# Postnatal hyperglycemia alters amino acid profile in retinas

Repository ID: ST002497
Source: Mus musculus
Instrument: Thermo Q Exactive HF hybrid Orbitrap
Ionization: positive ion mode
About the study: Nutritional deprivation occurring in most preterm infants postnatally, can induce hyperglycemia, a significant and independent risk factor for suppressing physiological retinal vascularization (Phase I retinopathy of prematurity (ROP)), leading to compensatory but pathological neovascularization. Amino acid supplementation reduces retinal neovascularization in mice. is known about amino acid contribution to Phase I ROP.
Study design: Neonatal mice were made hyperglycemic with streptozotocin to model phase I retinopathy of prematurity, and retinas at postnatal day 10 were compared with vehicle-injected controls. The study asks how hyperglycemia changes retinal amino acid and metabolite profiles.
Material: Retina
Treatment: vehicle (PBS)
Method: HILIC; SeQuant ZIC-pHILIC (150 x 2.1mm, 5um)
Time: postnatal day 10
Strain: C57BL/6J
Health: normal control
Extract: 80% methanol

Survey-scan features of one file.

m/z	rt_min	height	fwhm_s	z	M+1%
127.106	14.53	4.8e4	30	-	-
212.150	14.53	4.5e4	36	-	-
271.053	14.53	4.0e4	10	-	-
100.529	14.53	3.9e4	24	-	-
612.880	14.53	3.8e4	8	-	-
88.355	14.53	3.8e4	25	-	-
308.081	14.55	4.1e5	15	2	27
105.130	14.55	2.6e5	11	-	-
88.076	14.55	2.3e5	32	-	-
249.071	14.55	1.7e5	14	-	-
222.798	14.55	9.3e4	8	-	-
844.753	14.55	8.3e4	11	-	-
651.106	14.55	7.5e4	16	-	-
904.769	14.55	5.5e4	21	-	-
677.782	14.55	4.8e4	21	-	-
161.128	14.55	4.2e4	21	-	-
210.097	14.55	3.7e4	14	-	-
103.814	14.57	1.4e5	18	-	-
104.402	14.57	1.3e5	18	-	-
993.305	14.57	8.0e4	15	-	-
675.073	14.57	6.4e4	11	-	-
353.423	14.57	4.8e4	25	-	-
844.251	14.57	4.8e4	19	-	-
275.567	14.57	4.4e4	15	-	-
655.969	14.57	4.1e4	10	-	-
76.076	14.57	4.0e4	36	-	-
133.840	14.57	3.7e4	12	-	-
276.155	14.59	2.6e5	11	1	17
157.080	14.59	5.5e4	12	-	-
186.934	14.59	4.2e4	22	-	-
212.038	14.62	5.1e4	25	-	-
125.071	14.62	4.6e4	278	-	-
711.127	14.64	2.5e5	18	-	-
104.146	14.64	2.4e5	8	-	-
104.165	14.64	2.1e5	8	-	-
104.184	14.64	1.5e5	8	-	-
733.109	14.64	1.1e5	16	-	-
245.077	14.64	9.1e4	12	-	-
90.056	14.64	8.2e4	132	-	-
844.419	14.64	5.9e4	17	-	-
424.102	14.64	4.8e4	13	-	-
104.132	14.64	4.7e4	9	-	-
755.091	14.64	4.4e4	18	-	-
162.112	14.64	4.2e4	111	-	-
655.636	14.64	3.8e4	10	-	-
104.071	14.66	2.1e5	29	-	-
104.068	14.66	2.1e5	7	-	-
109.076	14.66	1.1e5	31	-	-
556.138	14.66	8.6e4	12	-	-
388.109	14.66	8.4e4	10	2	38
104.034	14.66	7.6e4	28	-	-
104.236	14.66	6.3e4	8	-	-
278.572	14.66	6.2e4	12	-	-
462.194	14.66	5.9e4	10	-	-
104.137	14.66	4.5e4	25	-	-
222.795	14.68	5.8e4	8	-	-
618.200	14.68	4.7e4	13	-	-
355.057	14.68	4.6e4	17	-	-
152.057	14.68	3.9e4	21	-	-
284.197	14.72	5.1e4	105	-	-
679.499	14.72	4.6e4	10	-	-
212.040	14.72	3.9e4	20	-	-
257.932	14.75	9.1e4	21	-	-
360.012	14.75	4.3e4	23	-	-
444.032	14.79	4.1e5	21	1	11
466.014	14.79	5.1e4	28	-	-
338.030	14.81	2.4e5	17	-	-
218.974	14.81	5.7e4	26	-	-
363.015	14.81	4.9e4	10	-	-
248.021	14.83	2.4e5	12	-	-
133.028	14.85	2.9e5	12	-	-
252.977	14.85	1.5e5	17	-	-
367.971	14.85	4.8e4	14	-	-
104.088	14.87	4.1e5	6	-	-
137.983	14.87	1.4e5	18	-	-
292.942	14.87	5.1e4	18	-	-
176.961	14.90	9.5e4	59	-	-
104.089	14.92	2.9e5	8	-	-
104.127	14.92	2.6e5	12	-	-
260.001	14.92	8.6e4	29	-	-
307.059	14.94	5.3e4	13	-	-
142.939	14.96	4.2e5	22	-	-
262.888	14.96	1.5e5	24	-	-
264.071	14.96	7.4e4	16	-	-
89.072	14.96	4.2e4	32	-	-
132.121	14.96	4.0e4	21	-	-
183.965	14.98	8.6e4	26	-	-
164.921	15.03	8.0e4	112	-	-
205.155	15.05	4.2e5	18	1	8
265.111	15.05	1.6e5	40	-	-
198.943	15.05	4.3e4	113	-	-
262.897	15.05	4.0e4	102	-	-
210.061	15.07	2.2e5	19	1	5
206.152	15.07	1.3e5	23	2	22
104.088	15.10	1.1e5	15	-	-
230.990	15.10	6.2e4	22	-	-
341.003	15.10	5.2e4	42	-	-
313.034	15.10	4.0e4	30	-	-
104.088	15.12	5.0e4	11	-	-
236.998	15.16	2.0e5	37	1	6
606.085	15.16	1.2e5	15	1	18
188.116	15.19	3.0e5	12	2	13
406.146	15.19	9.5e4	25	-	-
260.197	15.21	2.8e5	19	1	13
375.224	15.23	7.8e4	14	1	17
134.118	15.35	1.3e5	23	-	-
464.082	15.35	1.2e5	14	1	14
306.093	15.37	3.8e4	12	-	-
371.604	15.41	3.3e5	15	2	25
742.203	15.41	1.1e5	15	1	27
328.075	15.41	4.4e4	14	-	-
110.072	15.44	1.4e5	82	-	-
165.088	15.46	1.8e5	76	-	-
330.073	15.46	4.1e4	71	-	-
157.080	15.49	6.2e4	69	-	-
424.102	15.62	1.4e5	14	1	11
387.140	15.62	9.7e4	28	-	-
262.907	15.62	6.1e4	100	-	-
446.084	15.62	3.8e4	14	-	-
90.092	15.65	4.3e5	35	1	4
306.075	15.76	1.3e5	15	-	-
328.057	15.76	5.5e4	17	-	-
183.975	15.83	4.2e4	103	-	-
301.152	15.86	7.4e4	19	1	12
105.043	15.90	6.8e4	112	-	-
175.102	15.97	4.3e4	15	-	-
254.045	15.97	4.0e4	22	-	-
250.038	16.02	4.5e5	19	1	7
272.020	16.02	7.8e4	18	1	13
130.086	16.02	7.1e4	22	-	-
177.087	16.02	6.8e4	22	-	-
598.069	16.04	1.3e5	15	1	19
603.024	16.04	6.6e4	14	1	16
84.081	16.04	4.6e4	25	-	-
625.006	16.07	3.8e4	14	-	-
102.092	16.11	6.8e4	31	-	-
164.128	16.14	2.3e5	24	1	6
523.998	16.16	4.6e4	39	-	-
218.984	16.18	9.2e4	114	-	-
204.148	16.18	8.7e4	24	-	-
217.950	16.23	1.0e5	107	-	-
203.202	16.25	7.7e4	18	-	-
203.099	16.25	4.7e4	18	-	-
239.932	16.27	7.2e4	97	-	-
146.165	16.30	5.5e4	93	-	-
142.948	16.32	3.6e5	107	-	-
203.203	16.34	5.3e4	15	-	-
137.984	16.41	1.6e5	90	-	-
162.929	16.41	7.5e4	81	-	-
220.925	16.41	7.5e4	103	-	-
76.076	16.46	3.0e5	25	-	-
86.082	16.46	9.3e4	8	-	-
164.930	16.48	2.0e5	97	-	-
214.647	16.53	1.2e5	22	-	-
86.112	16.53	1.1e5	7	-	-
168.946	16.53	5.6e4	77	-	-
186.912	16.53	5.0e4	81	-	-
96.958	16.55	5.3e4	93	-	-
203.956	16.57	7.9e4	79	-	-
86.111	16.60	1.1e5	11	-	-
202.922	16.69	1.1e5	60	-	-
238.898	16.69	4.1e4	74	-	-
86.112	16.71	1.3e5	11	-	-
185.128	16.73	2.8e5	22	2	15
369.249	16.76	1.9e5	25	1	18
86.083	16.81	1.4e5	28	-	-
179.128	16.85	2.8e5	24	-	-
273.148	16.85	4.6e4	14	-	-
486.000	16.85	3.9e4	10	-	-
464.018	16.90	6.3e4	29	-	-
366.041	16.92	3.8e5	26	1	12
179.630	16.92	4.5e4	24	-	-
357.249	16.94	2.6e5	24	1	16
189.208	16.94	6.3e4	10	-	-
230.096	16.94	5.0e4	27	-	-
212.040	16.94	3.7e4	7	-	-
130.050	16.97	1.5e5	10	-	-
338.341	16.97	1.4e5	449	-	-
130.086	16.97	9.8e4	23	-	-
344.175	16.97	7.3e4	13	-	-
84.081	16.97	5.0e4	20	-	-
284.197	16.97	5.0e4	24	-	-
681.093	16.97	4.5e4	16	-	-
212.150	16.97	4.4e4	20	-	-
362.030	16.97	4.2e4	18	-	-
258.061	16.99	2.6e5	14	1	10
286.056	16.99	2.6e5	14	1	13
401.050	16.99	2.1e5	20	1	12
687.111	16.99	1.9e5	18	1	25
322.182	16.99	1.9e5	7	1	12
423.032	16.99	9.7e4	26	-	-
422.185	16.99	4.1e4	14	-	-
981.243	16.99	3.7e4	10	-	-
276.071	17.02	3.9e5	12	1	11
194.045	17.02	2.9e5	14	1	10
212.055	17.02	2.2e5	12	1	11
986.199	17.02	1.5e5	11	1	33
492.183	17.02	1.0e5	14	1	30
148.060	17.02	6.0e4	23	-	-
681.102	17.02	4.2e4	12	-	-
141.139	17.02	4.0e4	15	-	-
425.140	17.04	2.3e5	15	1	19
240.050	17.04	8.4e4	12	-	-
84.045	17.04	8.0e4	16	-	-
361.036	17.04	6.9e4	19	-	-
190.157	17.04	5.2e4	19	-	-
212.039	17.04	4.7e4	15	-	-
421.182	17.06	2.0e5	14	-	-
369.139	17.06	9.1e4	15	-	-
385.717	17.06	8.3e4	20	-	-
556.151	17.06	3.8e4	20	-	-
321.971	17.08	1.5e5	12	1	16
322.179	17.08	1.3e5	8	-	-
343.942	17.08	6.5e4	16	-	-
189.112	17.08	6.5e4	16	-	-
144.102	17.08	5.9e4	24	-	-
344.172	17.08	5.6e4	10	-	-
322.185	17.08	4.8e4	15	-	-
202.647	17.08	4.8e4	15	-	-
703.075	17.08	3.9e4	20	-	-
308.091	17.13	2.0e5	23	-	-
243.659	17.13	6.9e4	22	-	-
161.128	17.15	3.3e5	24	-	-
555.147	17.15	2.0e5	22	-	-
257.153	17.15	7.1e4	27	-	-
388.023	17.17	1.1e5	29	1	13
445.014	17.17	4.6e4	13	-	-
243.158	17.19	3.3e5	21	-	-
234.077	17.19	2.5e5	17	1	6
213.639	17.21	4.0e4	21	-	-
152.092	17.26	5.4e4	34	-	-
218.984	17.31	7.6e4	111	-	-
100.130	17.31	3.8e4	19	-	-
83.086	17.33	8.7e4	45	-	-
142.948	17.35	2.8e5	107	-	-
164.921	17.35	6.4e4	105	-	-
164.930	17.38	1.9e5	103	-	-
217.950	17.38	1.0e5	105	-	-
220.925	17.38	5.9e4	105	-	-
133.126	17.54	4.5e4	15	-	-
133.070	17.54	4.4e4	8	-	-
191.139	17.58	1.9e5	22	1	8
133.125	17.58	5.2e4	14	-	-
134.101	17.61	2.8e5	23	1	7
155.079	17.61	1.9e5	22	1	5
659.826	17.63	1.2e5	50	-	-
70.066	17.63	1.2e5	29	-	-
177.087	17.63	6.9e4	23	-	-
102.092	17.63	4.1e4	37	-	-
177.061	17.65	6.6e4	23	-	-
779.338	17.72	6.0e4	21	-	-
714.978	17.77	9.4e4	33	-	-
612.696	17.77	7.1e4	48	-	-
612.839	17.77	5.8e4	28	-	-
612.910	17.77	5.5e4	21	-	-
714.644	17.79	1.6e5	43	-	-
659.749	17.79	1.4e5	42	-	-
714.560	17.79	1.3e5	51	2	47
779.520	17.79	6.7e4	51	-	-
779.429	17.79	5.9e4	38	-	-
779.884	17.81	4.2e4	39	-	-
714.727	17.88	1.6e5	37	-	-
714.894	17.88	1.1e5	44	-	-
659.903	17.88	9.6e4	47	-	-
659.980	17.88	8.4e4	46	-	-
612.767	17.88	7.8e4	33	-	-
779.611	17.88	7.7e4	28	-	-
142.939	17.88	6.6e4	107	-	-
612.624	17.88	6.5e4	40	-	-
779.702	17.88	5.8e4	43	-	-
660.057	17.88	5.8e4	25	-	-
238.898	17.88	4.3e4	103	-	-
857.470	17.88	4.0e4	18	-	-
659.594	17.91	6.1e4	32	-	-
612.553	17.91	4.7e4	8	-	-
612.982	17.91	4.0e4	7	-	-
659.671	17.95	1.3e5	36	-	-
779.794	17.95	5.0e4	26	-	-
714.477	17.97	8.7e4	37	-	-
714.394	17.97	4.5e4	26	-	-
84.081	18.07	6.2e4	25	-	-
451.119	18.09	8.6e4	14	1	20
183.110	18.09	4.8e4	22	-	-
123.056	18.12	1.2e5	46	-	-
473.102	18.12	3.9e4	14	-	-
714.811	18.14	1.4e5	42	-	-
130.086	18.14	1.2e5	22	-	-
659.517	18.14	3.8e4	12	-	-
144.102	18.19	1.3e5	22	-	-
255.097	18.23	2.3e5	38	-	-
246.252	18.25	9.1e4	10	-	-
124.096	18.35	1.2e5	22	-	-
229.155	18.35	7.2e4	21	1	14
247.179	18.39	1.1e5	23	-	-
246.249	18.39	9.2e4	15	1	15
268.163	18.39	9.0e4	21	1	12
144.928	18.39	3.8e4	105	-	-
144.108	18.42	4.9e4	18	-	-
325.160	18.51	5.9e4	26	1	15
203.956	18.55	1.2e5	105	-	-
136.950	18.60	6.0e4	104	-	-
304.937	18.60	4.1e4	105	-	-
137.984	18.62	2.4e5	108	-	-
168.946	18.62	8.9e4	103	-	-
239.932	18.62	7.4e4	104	-	-
96.958	18.65	8.0e4	109	-	-
234.918	18.65	4.3e4	100	-	-
202.921	18.67	2.1e5	103	-	-
268.893	18.72	6.5e4	100	-	-
186.912	18.72	4.6e4	101	-	-
162.929	18.74	1.3e5	105	-	-
88.088	18.76	6.2e4	33	-	-
157.028	18.81	3.8e4	111	-	-
291.024	18.97	5.0e4	48	-	-
130.097	18.99	4.5e4	42	-	-
147.144	19.02	1.5e5	13	-	-
266.078	19.02	1.0e5	42	1	10
130.059	19.02	5.2e4	7	-	-
147.145	19.04	2.8e5	6	-	-
231.069	19.04	1.6e5	41	-	-
289.053	19.04	7.1e4	34	-	-
147.079	19.09	1.5e5	13	-	-
170.098	19.09	9.9e4	11	-	-
147.145	19.11	1.8e5	9	-	-
130.113	19.11	8.7e4	12	-	-
130.060	19.13	1.1e5	9	-	-
230.095	19.13	5.0e4	39	-	-
84.067	19.13	4.7e4	16	-	-
267.112	19.15	1.7e5	31	-	-
337.182	19.15	1.4e5	20	1	13
225.052	19.15	8.1e4	42	-	-
311.035	19.15	4.8e4	42	-	-
294.221	19.15	4.6e4	16	-	-
360.196	19.15	3.8e4	23	-	-
521.235	19.15	3.8e4	19	-	-
499.253	19.18	5.1e4	15	-	-
84.095	19.18	4.5e4	25	-	-
84.068	19.18	4.4e4	16	-	-
267.062	19.18	4.2e4	34	-	-
477.271	19.18	4.2e4	16	-	-
331.165	19.20	1.3e5	23	-	-
212.039	19.20	4.1e4	22	-	-
293.218	19.22	3.6e5	16	-	-
315.200	19.22	1.5e5	17	1	15
353.147	19.22	9.2e4	26	-	-
199.117	19.22	5.1e4	21	-	-
101.108	19.22	5.0e4	23	-	-
129.102	19.24	4.3e5	23	-	-
148.110	19.24	2.5e5	23	1	8
147.144	19.24	2.1e5	11	1	14
359.164	19.24	1.5e5	21	-	-
226.086	19.24	1.3e5	34	1	11
154.124	19.24	1.2e5	23	-	-
257.932	19.24	9.9e4	21	-	-
257.153	19.24	6.9e4	37	1	16
185.068	19.24	5.4e4	20	-	-
112.076	19.24	5.2e4	17	-	-
147.177	19.24	4.4e4	19	-	-
527.252	19.24	3.7e4	19	-	-
90.095	19.26	2.8e5	23	-	-
177.109	19.26	1.3e5	24	-	-
366.215	19.26	4.7e4	24	-	-
393.139	19.26	3.9e4	27	-	-
301.232	19.26	3.7e4	17	-	-
102.092	19.31	1.9e5	24	-	-
199.091	19.31	4.6e4	25	-	-
128.071	19.35	1.9e5	29	1	6
212.151	19.35	3.7e4	33	-	-
147.081	19.37	1.9e5	8	-	-
99.092	19.37	1.6e5	20	-	-
147.145	19.40	2.3e5	12	-	-
100.076	19.40	1.1e5	27	-	-
354.925	19.40	6.3e4	18	-	-
337.899	19.42	1.2e5	18	-	-
252.163	19.60	2.3e5	25	2	22
105.103	19.70	3.8e4	44	-	-
142.948	19.74	1.8e5	238	-	-
217.950	19.79	7.3e4	198	-	-
220.925	19.79	3.8e4	37	-	-
175.160	19.81	1.1e5	10	-	-
218.984	19.81	5.6e4	195	-	-
164.930	19.83	1.2e5	275	-	-
180.044	19.99	2.5e5	249	1	7
175.160	20.04	4.3e5	9	-	-
158.092	20.11	1.9e5	31	1	8
185.172	20.11	8.5e4	20	-	-
198.104	20.11	5.0e4	26	-	-
317.059	20.13	4.4e4	22	-	-
188.176	20.15	1.4e5	212	1	13
219.109	20.17	4.5e5	22	1	7
116.071	20.17	3.6e5	35	-	-
219.083	20.17	3.4e5	28	1	8
349.230	20.17	2.5e5	17	-	-
386.206	20.17	1.8e5	24	-	-
229.117	20.17	6.1e4	21	-	-
319.030	20.17	5.4e4	26	-	-
371.212	20.17	5.2e4	17	-	-
229.091	20.17	5.0e4	24	-	-
295.078	20.17	3.9e4	25	-	-
187.131	20.17	3.7e4	27	-	-
